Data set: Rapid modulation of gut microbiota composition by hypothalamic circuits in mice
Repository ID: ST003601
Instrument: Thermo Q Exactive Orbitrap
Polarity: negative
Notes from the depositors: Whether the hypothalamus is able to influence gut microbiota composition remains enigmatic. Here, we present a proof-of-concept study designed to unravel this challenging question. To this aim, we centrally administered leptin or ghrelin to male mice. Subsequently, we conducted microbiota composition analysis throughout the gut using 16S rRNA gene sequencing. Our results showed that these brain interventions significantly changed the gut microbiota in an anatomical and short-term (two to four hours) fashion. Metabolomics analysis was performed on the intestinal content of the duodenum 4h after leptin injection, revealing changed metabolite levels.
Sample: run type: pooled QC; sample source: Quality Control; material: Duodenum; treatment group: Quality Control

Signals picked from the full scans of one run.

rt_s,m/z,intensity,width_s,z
1554,190.8595,2.1e5,260,-
1554,170.8342,2.0e5,112,-
1554,146.9610,6.6e4,35,-
1554,199.8504,6.2e4,83,-
1554,327.0946,3.8e4,32,-
1554,152.9971,3.1e4,32,-
1557,66.0097,1.4e5,83,-
1557,191.8632,5.9e4,240,-
1557,118.9321,4.0e4,45,-
1557,184.9028,3.6e4,26,-
1557,160.8981,2.7e4,29,-
1561,84.9436,4.1e4,38,-
1564,68.9958,5.6e5,51,-
1564,187.8537,7.8e4,55,-
1564,145.8632,4.4e4,176,-
1564,272.9117,4.2e4,93,-
1567,129.9770,8.5e5,613,-
1567,91.0146,1.2e5,13,-
1567,417.8732,5.3e4,32,-
1567,265.8771,5.1e4,170,-
1567,142.9973,4.4e4,29,-
1567,188.8586,3.8e4,80,-
1567,242.8994,3.4e4,32,-
1567,192.0675,3.0e4,29,-
1567,151.0623,2.3e4,23,-
1570,229.0060,1.3e5,51,-
1570,124.8923,1.0e5,196,-
1570,214.9540,6.7e4,74,-
1570,125.8740,6.0e4,103,-
1573,181.9481,7.7e4,224,-
1573,178.9213,5.9e4,199,-
1573,103.0048,5.3e4,48,-
1573,183.8990,4.1e4,48,-
1573,319.8272,3.4e4,23,-
1573,197.0675,3.2e4,42,-
1573,152.8847,3.2e4,29,-
1577,91.0274,3.7e5,13,-
1577,159.9730,9.3e4,122,-
1580,144.0677,5.4e4,151,-
1580,113.0563,4.5e4,42,-
1583,91.0278,2.8e5,16,-
1583,189.8659,1.2e5,16,-
1583,146.9732,8.9e4,109,-
1583,90.9889,7.6e4,19,-
1583,199.8875,7.5e4,151,-
1583,214.8915,6.4e4,122,-
1583,453.3048,5.6e4,247,-
1583,401.2911,4.3e4,32,-
1583,132.0679,4.2e4,125,-
1583,147.9713,3.7e4,100,-
1583,255.0097,2.8e4,29,-
1586,161.8768,7.1e5,247,-
1586,132.8691,6.1e5,619,-
1586,90.9813,3.5e5,26,-
1586,400.2787,5.5e4,23,-
1586,123.0627,3.9e4,39,-
1586,304.2361,3.8e4,32,-
1586,173.0575,3.7e4,58,-
1590,91.0169,9.0e4,64,-
1590,187.8538,8.4e4,74,-
1590,248.8871,5.6e4,183,-
1593,170.8850,9.1e4,96,-
1593,217.8781,5.8e4,193,-
1593,128.8793,5.5e4,295,-
1593,363.8346,5.2e4,26,-
1596,236.9536,5.8e4,116,-
1596,255.9219,4.2e4,68,-
1599,68.9958,5.7e5,23,-
1599,162.8332,3.5e4,61,-
1602,91.0276,3.9e5,26,-
1602,91.0110,1.7e5,16,-
1602,238.9320,5.1e4,77,-
1606,61.9899,5.4e4,23,-
1606,228.9035,4.3e4,96,-
1609,173.0941,4.3e4,51,-
1609,159.0674,4.1e4,71,-
1609,269.0879,3.0e4,61,-
1612,163.8739,1.2e5,221,-
1612,172.9588,1.0e5,167,-
1612,322.8388,6.2e4,96,-
1612,183.0045,4.3e4,55,-
1612,185.0575,3.5e4,39,-
1612,213.9173,3.5e4,64,-
1615,157.9773,1.7e5,237,-
1615,401.8989,8.0e4,99,-
1615,183.0003,7.5e4,84,-
1615,73.9708,4.2e4,35,-
1615,299.9316,3.6e4,35,-
1615,164.9582,3.5e4,29,-
1618,170.8718,1.7e5,260,-
1618,213.8841,1.5e5,160,-
1618,189.8707,6.7e4,173,-
1618,180.0675,4.2e4,42,-
1618,188.8587,3.8e4,55,-
1618,247.9887,3.6e4,58,-
1618,84.9437,3.5e4,55,-
1618,486.8767,2.8e4,19,-
1622,315.8335,1.4e5,70,-
1622,220.8735,7.6e4,106,-
1622,162.0572,6.6e4,38,-
1622,142.9829,6.1e4,196,-
1622,316.9105,5.0e4,151,-
1622,255.0099,3.9e4,38,-
1622,319.8273,3.1e4,16,-
1625,68.9958,6.6e5,22,-
1625,116.9299,1.9e5,234,-
1625,182.9979,1.9e5,116,-
1625,303.0833,1.8e5,179,-
1625,317.8304,1.3e5,19,-
1625,291.8992,9.8e4,54,-
1625,187.8714,8.8e4,87,-
1625,221.8428,6.9e4,26,-
1625,267.8477,6.9e4,55,-
1625,349.8581,6.8e4,122,-
1625,249.9222,6.6e4,38,-
1625,282.8411,6.1e4,38,-
1625,286.9117,3.1e4,29,-
1625,129.0319,2.5e4,22,-
1628,235.9539,3.8e5,173,-
1628,90.9812,3.4e5,64,-
1628,186.8649,1.7e5,119,-
1628,180.9006,1.7e5,288,-
1628,157.8845,8.3e4,67,-
1628,265.8506,7.8e4,100,-
1628,187.9350,5.0e4,215,-
1628,154.9294,4.9e4,228,-
1628,220.9272,3.6e4,67,-
1628,137.0468,3.3e4,26,-
1628,190.8557,3.2e4,32,-
1631,141.8691,4.8e5,247,-
1631,432.8379,5.2e4,13,-
1631,186.8926,4.3e4,29,-
1631,123.0628,3.2e4,58,-
1631,195.8774,2.9e4,22,-
1631,135.0520,2.6e4,35,-
1635,91.0271,3.4e5,16,-
1635,229.0043,1.3e5,74,-
1635,229.0097,6.9e4,55,-
1638,374.8800,9.3e4,135,-
1638,295.8200,4.2e4,35,-
1638,91.0212,3.9e4,16,-
1638,143.0362,3.1e4,32,-
1641,158.8478,3.9e5,295,-
1641,182.9814,1.9e5,148,-
1641,228.9826,1.2e5,45,-
1641,264.8800,8.8e4,150,-
1641,187.8531,8.6e4,58,-
1641,118.0241,4.5e4,90,-
1641,265.9118,3.9e4,29,-
1641,160.0415,3.5e4,64,-
1641,269.0878,3.3e4,26,-
1644,218.8767,1.9e5,192,-
1644,182.9978,1.8e5,26,-
1644,172.9423,4.2e4,106,-
1644,130.9934,4.0e4,96,-
1644,325.2386,3.2e4,13,-
1644,312.9293,3.2e4,16,-
1647,68.9958,7.1e5,29,-
1647,91.9910,7.7e4,186,-
1647,117.9300,4.4e4,32,-
1647,160.9166,4.1e4,74,-
1647,183.8989,3.3e4,58,-
1651,90.9941,1.2e5,64,-
1651,450.2862,3.8e4,58,-
1651,514.2832,3.7e4,51,-
1651,163.9300,2.7e4,48,-
1651,192.0676,2.6e4,13,-
1654,347.8610,7.2e4,125,-
1654,390.8539,5.7e4,186,-
1654,194.0830,5.4e4,102,-
1657,208.9351,2.9e5,192,-
1657,229.0050,1.7e5,199,-
1657,210.9322,1.3e5,154,-
1657,92.0107,7.5e4,42,-
1657,182.8976,6.1e4,86,-
1657,104.0363,5.3e4,13,-
1657,189.8708,4.9e4,22,-
1657,117.0571,3.9e4,38,-
1657,222.8962,3.6e4,42,-
1660,136.9110,6.6e4,282,-
1660,320.8420,5.6e4,144,-
1660,92.0351,4.8e4,32,-
1660,164.0477,3.6e4,22,-
1660,336.8161,2.7e4,19,-
1663,146.9729,8.5e4,26,-
1663,266.9246,3.9e4,80,-
1663,192.8563,3.8e4,51,-
1663,376.8766,3.6e4,32,-
1663,143.0361,3.4e4,16,-
1663,253.8344,3.4e4,22,-
1663,153.9011,2.9e4,45,-
1663,194.9894,2.4e4,38,-
1667,187.9425,8.2e4,183,-
1667,61.9862,7.6e4,45,-
1667,185.0937,2.9e4,22,-
1670,248.9218,6.0e5,176,-
1670,182.9968,2.3e5,151,-
1670,262.8828,1.3e5,138,-
1670,305.8760,9.4e4,163,-
1670,235.8645,7.6e4,157,-
1670,145.9509,6.5e4,35,-
1670,307.8730,5.1e4,64,-
1670,304.2364,4.6e4,32,-
1670,115.0161,4.2e4,35,-
1670,139.8738,4.1e4,61,-
1670,338.8129,3.4e4,112,-
1670,195.9065,2.9e4,22,-
1673,316.9212,2.4e5,199,-
1673,194.1041,7.5e4,459,-
1673,132.0314,7.3e4,166,-
1673,193.8548,5.2e4,73,-
1673,182.9225,4.1e4,70,-
1673,154.9987,2.9e4,42,-
1673,73.9707,2.8e4,58,-
1676,80.9753,8.5e5,38,-
1676,90.9802,1.8e5,16,-
1676,163.8407,1.7e5,266,-
1676,205.8402,6.3e4,99,-
1676,275.9057,3.5e4,19,-
1679,68.9958,8.5e5,29,-
1679,91.0279,3.2e5,19,-
1679,146.9609,8.3e4,118,-
1679,120.9023,2.7e4,42,-
1683,132.9930,5.5e5,154,-
1683,182.9828,2.9e5,38,-
1683,289.9019,1.9e5,192,-
1683,183.0050,7.8e4,45,-
1683,295.8198,5.1e4,38,-
1683,148.0449,4.9e4,193,-
1683,167.0473,3.4e4,29,-
1683,172.0988,2.4e4,41,-
1686,61.9864,9.4e4,93,-
1686,126.8823,8.8e4,112,-
1686,187.8531,6.5e4,32,-
1686,236.0052,3.1e4,45,-
1686,185.8458,2.9e4,48,-
1686,137.0467,2.9e4,16,-
1686,135.0519,2.8e4,26,-
1686,171.0673,2.6e4,41,-
1689,332.8951,1.0e5,163,-
1689,232.9318,8.0e4,67,-
1689,222.8303,6.1e4,102,-
1689,363.8346,5.6e4,96,-
1689,104.0363,5.3e4,77,-
1689,327.2331,4.0e4,29,-
1689,260.8157,3.0e4,16,-
1692,90.9811,2.6e5,48,-
1692,91.0263,1.4e5,16,-
1692,159.8462,9.5e4,57,-
1692,187.8721,6.2e4,54,-
1692,417.8729,5.4e4,122,-
1692,91.0218,5.0e4,70,-
1695,90.9860,4.2e4,45,-
1695,185.0574,3.7e4,106,-
1695,336.8158,3.6e4,29,-
1699,182.9826,2.8e5,19,-
1699,91.0281,2.6e5,19,-
1699,261.8128,6.3e4,77,-
1699,187.8733,4.6e4,57,-
1699,129.9375,3.9e4,109,-
1699,99.0096,3.8e4,26,-
1699,293.8226,3.4e4,41,-
1702,231.9438,6.7e5,205,-
1702,92.0107,6.4e4,67,-
1702,226.0652,3.3e4,51,-
1702,217.8780,3.1e4,32,-
1705,183.0051,1.2e5,64,-
1705,423.2750,5.4e4,112,-
1705,220.9273,4.3e4,13,-
1705,125.0257,3.4e4,106,-
1705,136.0527,3.4e4,64,-
1705,73.0296,3.1e4,54,-
1705,233.9302,3.0e4,26,-
1705,188.8588,2.7e4,45,-
1705,299.9189,2.5e4,32,-
1708,177.9065,2.3e5,134,-
1708,256.8219,1.1e5,73,-
1708,253.8267,8.9e4,64,-
1708,229.9375,5.3e4,205,-
1708,174.0418,4.1e4,106,-
1711,68.9958,8.0e5,32,-
1711,237.8614,6.5e4,189,-
1711,155.8753,5.7e4,102,-
1711,327.0948,4.3e4,102,-
1715,137.0004,5.4e4,128,-
1715,181.9006,5.0e4,112,-
1715,183.8493,3.9e4,38,-
1715,170.0548,3.4e4,61,-
1715,129.0318,3.3e4,45,-
1718,132.0678,4.2e4,45,-
1718,115.0413,3.6e4,74,-
1721,128.9343,6.6e5,828,-
1721,259.8158,3.7e5,106,-
1721,199.8056,2.7e5,90,-
1721,219.8459,1.2e5,61,-
1721,258.8187,8.2e4,93,-
1721,221.8427,7.5e4,57,-
1721,207.8375,5.2e4,176,-
1721,92.0351,5.1e4,32,-
1721,224.8276,5.0e4,131,-
1721,306.0763,3.7e4,67,-
1721,165.9071,3.3e4,45,-
1721,157.8731,2.9e4,32,-
1721,141.0318,2.9e4,96,-
1721,121.9525,2.6e4,35,-
1724,182.9824,3.3e5,16,-
1724,223.9004,9.4e4,109,-
1724,201.8026,7.0e4,22,-
1724,112.9907,6.6e4,45,-
1724,280.8540,4.2e4,160,-
1724,251.8384,3.5e4,213,-
1724,169.0153,2.7e4,58,-
1724,167.8377,2.4e4,45,-
1727,200.9555,3.8e4,26,-
1727,243.0096,3.3e4,29,-
1727,145.0160,3.1e4,32,-
1727,177.9138,2.9e4,148,-
1730,118.0240,4.1e4,54,-
1730,179.0573,4.1e4,132,-
1734,62.9853,5.5e4,150,-
1734,236.0052,3.2e4,32,-
1734,514.2834,3.1e4,25,-
1734,173.0829,3.0e4,32,-
1734,237.9505,3.0e4,22,-
1734,177.0419,2.6e4,80,-
1737,91.0148,9.1e4,29,-
1737,164.8400,5.6e4,26,-
1740,68.9958,9.0e5,16,-
1740,182.9808,2.7e5,70,-
1740,91.9908,6.6e4,54,-
1740,401.2913,3.2e4,125,-
1740,163.0412,2.5e4,38,-
1740,189.8704,2.4e4,22,-
1740,209.9198,2.2e4,26,-
1743,249.9216,7.9e4,16,-
1746,183.0547,6.2e4,70,-
1746,146.0293,4.7e4,87,-
1746,130.0885,4.0e4,87,-
1746,147.9713,3.7e4,90,-
1746,255.0290,3.3e4,122,-
1746,173.0939,3.0e4,45,-
1750,182.9974,3.0e5,228,-
1750,229.0063,2.0e5,131,-
1750,112.9911,6.9e4,39,-
1750,92.0107,5.9e4,39,-
1750,119.9501,4.3e4,42,-
1750,144.0466,3.9e4,54,-
1750,281.2483,3.3e4,19,-
1750,189.0417,2.9e4,35,-
1750,143.0362,2.8e4,35,-
1753,71.0139,3.6e5,154,-
1753,138.0320,9.0e4,102,-
1753,182.9221,6.9e4,48,-
1753,278.8570,5.6e4,189,-
1753,295.2278,3.4e4,106,-
1753,169.0881,2.0e4,22,-
1756,90.9814,2.4e5,51,-
1756,146.9610,7.0e4,87,-
1756,220.9272,3.4e4,45,-
1756,101.9819,3.1e4,26,-
1756,197.0438,3.0e4,32,-
1759,172.0987,3.3e4,35,-
1759,167.0473,2.9e4,93,-
1759,90.9856,2.7e4,26,-
1759,135.0210,2.5e4,13,-
1763,68.9958,9.1e5,35,-
1763,91.0108,9.3e4,29,-
1763,229.0130,5.6e4,42,-
1763,91.0215,4.2e4,61,-
1763,112.0166,3.7e4,45,-
1766,182.9814,3.1e5,64,-
1766,91.0004,3.0e5,32,-
1766,132.9556,8.9e4,122,-
1766,132.0678,3.8e4,39,-
1766,156.0675,3.4e4,54,-
1766,194.9246,2.7e4,19,-
1769,295.8201,2.8e4,16,-
1769,141.0932,2.7e4,32,-
1772,99.0095,4.6e4,19,-
1772,113.0257,4.3e4,67,-
1772,325.2386,3.6e4,142,-
1772,91.0230,3.0e4,13,-
1772,120.0215,2.7e4,90,-
1775,91.0281,1.8e5,42,-
1775,85.0047,4.5e4,138,-
1775,91.0182,2.5e4,16,-
1779,157.8731,3.7e4,16,-
1779,152.0364,2.0e4,19,-
1782,92.0107,4.8e4,26,-
1782,191.1084,2.7e4,119,-
1782,163.0413,2.0e4,52,-
1782,119.0259,1.8e4,35,-
1788,229.0131,4.7e4,16,-
1788,213.9114,4.2e4,112,-
1788,123.9356,2.3e4,23,-
1788,115.0413,2.3e4,58,-
1788,68.0142,1.9e4,42,-
1791,91.0017,6.5e5,80,-
1791,313.2384,3.2e4,132,-
1791,219.8463,2.7e4,29,-
